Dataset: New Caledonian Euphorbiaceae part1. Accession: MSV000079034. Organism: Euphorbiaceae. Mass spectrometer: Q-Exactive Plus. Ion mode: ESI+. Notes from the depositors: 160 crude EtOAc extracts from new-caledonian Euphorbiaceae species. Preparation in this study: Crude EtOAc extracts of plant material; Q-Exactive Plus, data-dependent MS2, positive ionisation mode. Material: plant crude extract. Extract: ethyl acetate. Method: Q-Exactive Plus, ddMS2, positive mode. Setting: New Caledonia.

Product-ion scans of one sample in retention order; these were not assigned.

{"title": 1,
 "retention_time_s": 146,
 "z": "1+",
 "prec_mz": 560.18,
 "msms": {"185.042": 13,"397.126": 4,"398.129": 1,"459.126": 1,"477.136": 5,"485.140": 4,"503.150": 1,"513.132": 3,"560.182": 100}}

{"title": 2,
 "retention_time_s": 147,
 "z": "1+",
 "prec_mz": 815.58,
 "msms": {"64.054": 5,"64.058": 8,"64.061": 3,"742.963": 1,"815.581": 100}}

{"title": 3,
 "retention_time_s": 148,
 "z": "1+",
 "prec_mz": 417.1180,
 "msms": {"105.070": 8,"131.049": 22,"132.057": 52,"133.065": 16,"160.052": 39,"161.023": 8,"161.060": 100,"175.075": 14,"177.055": 11,"180.078": 11,"191.070": 9,"192.078": 61,"207.029": 32,"367.081": 36}}

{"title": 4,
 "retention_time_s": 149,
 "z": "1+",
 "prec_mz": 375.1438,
 "msms": {"63.981": 17,"81.034": 100,"95.050": 29,"105.070": 6,"107.086": 13,"121.029": 6,"131.086": 7,"135.080": 8,"145.101": 24,"161.096": 7,"163.112": 7,"173.096": 11,"191.107": 7,"263.091": 18}}

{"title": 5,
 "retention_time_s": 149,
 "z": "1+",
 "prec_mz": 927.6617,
 "msms": {"927.662": 100}}

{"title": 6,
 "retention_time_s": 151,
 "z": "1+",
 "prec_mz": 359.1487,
 "msms": {"64.078": 15,"81.034": 76,"93.070": 12,"95.049": 25,"107.086": 100,"109.065": 15,"121.065": 36,"143.085": 11,"153.091": 38,"157.101": 17,"175.111": 63,"187.112": 10,"201.127": 11,"249.128": 14}}

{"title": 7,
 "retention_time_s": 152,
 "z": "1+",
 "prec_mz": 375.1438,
 "msms": {"64.041": 9,"81.034": 100,"93.070": 6,"95.049": 30,"107.086": 13,"131.086": 6,"135.080": 10,"143.085": 6,"145.101": 24,"161.096": 6,"163.112": 9,"173.096": 12,"191.107": 6,"263.091": 24}}

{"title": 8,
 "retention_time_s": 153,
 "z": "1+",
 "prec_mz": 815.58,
 "msms": {"814.577": 100,"815.581": 100}}

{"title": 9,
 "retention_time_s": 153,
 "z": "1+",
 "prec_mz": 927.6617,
 "msms": {"64.367": 3,"927.661": 100}}

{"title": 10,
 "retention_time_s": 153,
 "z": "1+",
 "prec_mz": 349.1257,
 "msms": {"63.978": 27,"63.981": 11,"114.092": 25,"151.039": 3,"175.037": 4,"182.843": 2,"185.042": 17,"186.065": 4,"308.085": 10,"349.125": 100}}

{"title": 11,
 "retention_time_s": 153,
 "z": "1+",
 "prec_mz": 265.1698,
 "msms": {"108.081": 27,"117.070": 8,"132.081": 7,"134.096": 100,"135.100": 8,"144.081": 7,"158.096": 12,"208.112": 7,"222.128": 23,"233.120": 8,"236.144": 25,"248.143": 14,"250.146": 19,"265.170": 59}}

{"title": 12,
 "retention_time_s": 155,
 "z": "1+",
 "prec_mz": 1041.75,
 "msms": {"1040.745": 85,"1041.748": 100}}

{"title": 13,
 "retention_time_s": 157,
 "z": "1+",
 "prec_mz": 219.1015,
 "msms": {"129.070": 14,"131.086": 27,"141.070": 16,"157.065": 18,"159.080": 30,"169.064": 15,"174.067": 47,"175.075": 15,"186.068": 11,"189.091": 100,"190.094": 9,"191.070": 15,"201.091": 40,"219.101": 49}}

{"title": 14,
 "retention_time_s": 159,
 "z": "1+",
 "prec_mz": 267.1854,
 "msms": {"108.081": 10,"110.097": 100,"111.100": 5,"136.112": 9,"195.104": 4,"196.112": 64,"197.116": 7,"223.136": 4,"224.143": 18,"238.159": 18,"239.154": 9,"250.159": 25,"251.162": 4,"267.185": 18}}

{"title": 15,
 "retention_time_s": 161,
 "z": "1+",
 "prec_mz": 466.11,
 "msms": {"97.029": 2,"151.039": 100,"152.042": 18,"153.018": 26,"154.021": 4}}

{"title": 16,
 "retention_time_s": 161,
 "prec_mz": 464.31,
 "msms": {"127.039": 2,"151.039": 100,"153.018": 25,"464.309": 46}}

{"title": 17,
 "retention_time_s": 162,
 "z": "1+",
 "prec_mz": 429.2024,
 "msms": {"114.092": 26,"220.097": 43,"244.121": 14,"269.129": 8,"281.129": 28,"283.144": 80,"284.149": 16,"311.176": 33,"353.187": 8,"369.181": 7,"397.176": 100,"398.178": 16,"411.192": 86,"412.199": 53}}

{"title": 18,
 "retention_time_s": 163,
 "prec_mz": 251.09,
 "msms": {"73.047": 4,"91.058": 7,"95.086": 2,"117.034": 13,"145.029": 100,"146.032": 7,"149.060": 8,"162.031": 8,"177.055": 90,"178.058": 7,"191.180": 5,"208.112": 5,"222.128": 15,"234.128": 7}}

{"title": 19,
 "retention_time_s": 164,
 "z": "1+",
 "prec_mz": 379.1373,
 "msms": {"114.092": 48,"115.095": 3,"167.798": 3,"175.075": 3,"185.043": 6,"201.052": 11,"216.076": 100,"217.083": 32,"234.991": 3,"241.856": 3,"300.721": 3,"347.140": 4,"348.118": 4,"379.137": 12}}

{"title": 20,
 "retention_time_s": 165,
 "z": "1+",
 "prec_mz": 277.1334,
 "msms": {"64.167": 2,"262.110": 14,"263.113": 2,"277.133": 100}}

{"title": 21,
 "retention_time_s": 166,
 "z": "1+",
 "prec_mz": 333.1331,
 "msms": {"114.091": 10,"137.060": 99,"138.063": 5,"144.081": 11,"153.054": 14,"167.070": 100,"179.070": 10,"254.091": 11,"273.111": 12,"283.096": 11,"299.091": 40,"300.093": 15,"302.114": 22,"314.112": 5}}

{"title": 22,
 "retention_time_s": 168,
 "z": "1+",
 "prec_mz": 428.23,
 "msms": {"114.091": 5,"162.091": 5,"174.091": 100,"175.094": 20,"194.118": 19,"206.117": 7,"252.123": 4,"254.139": 17,"255.142": 4,"266.138": 32,"267.141": 9,"338.174": 7,"350.176": 4,"428.225": 10}}

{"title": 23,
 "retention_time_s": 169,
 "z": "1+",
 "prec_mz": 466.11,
 "msms": {"151.039": 100,"152.042": 17,"153.018": 27,"154.021": 4}}

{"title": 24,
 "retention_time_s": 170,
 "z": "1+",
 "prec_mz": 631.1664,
 "msms": {"114.091": 5,"151.039": 100,"152.042": 4,"153.018": 15,"182.057": 3,"197.081": 15,"247.096": 3,"263.092": 4,"275.091": 9}}

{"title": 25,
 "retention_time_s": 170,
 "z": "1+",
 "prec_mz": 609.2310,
 "msms": {"114.092": 32,"228.158": 4,"363.119": 4,"379.115": 11,"381.129": 4,"382.138": 22,"383.145": 11,"394.138": 30,"395.142": 3,"397.127": 35,"411.139": 7,"412.149": 100,"413.151": 17,"609.234": 20}}

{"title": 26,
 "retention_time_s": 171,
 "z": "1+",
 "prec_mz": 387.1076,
 "msms": {"131.049": 64,"137.060": 29,"147.044": 19,"149.060": 16,"150.067": 36,"162.067": 47,"179.034": 17,"207.029": 100,"209.044": 39,"221.044": 18,"233.044": 20,"245.044": 19,"263.054": 24,"337.071": 17}}

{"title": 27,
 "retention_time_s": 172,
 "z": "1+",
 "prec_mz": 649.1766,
 "msms": {"64.086": 6,"97.029": 5,"114.091": 10,"127.039": 8,"151.039": 100,"152.042": 6,"153.018": 55,"153.054": 4,"169.049": 9,"171.028": 10,"184.072": 6,"185.080": 6,"247.096": 5,"275.091": 6}}

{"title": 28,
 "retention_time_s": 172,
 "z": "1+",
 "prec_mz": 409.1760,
 "msms": {"114.091": 5,"267.112": 1,"294.099": 2,"323.102": 19,"324.105": 1,"337.117": 5,"349.154": 3,"355.128": 4,"377.149": 14,"378.151": 2,"381.180": 3,"393.144": 4,"394.151": 4,"409.175": 100}}

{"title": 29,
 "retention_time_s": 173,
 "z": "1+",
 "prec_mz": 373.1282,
 "msms": {"114.091": 100,"137.059": 29,"151.075": 17,"153.018": 12,"159.080": 21,"161.060": 13,"199.112": 10,"215.070": 13,"225.089": 11,"227.106": 18,"261.076": 15,"309.111": 14,"341.138": 16,"355.117": 24}}

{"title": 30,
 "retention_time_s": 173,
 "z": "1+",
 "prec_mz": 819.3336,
 "msms": {"58.066": 4,"210.112": 3,"220.096": 29,"222.112": 7,"224.128": 5,"257.128": 5,"261.122": 3,"325.117": 5,"379.166": 5,"397.175": 21,"411.191": 100,"412.194": 16,"429.202": 30,"430.205": 5}}
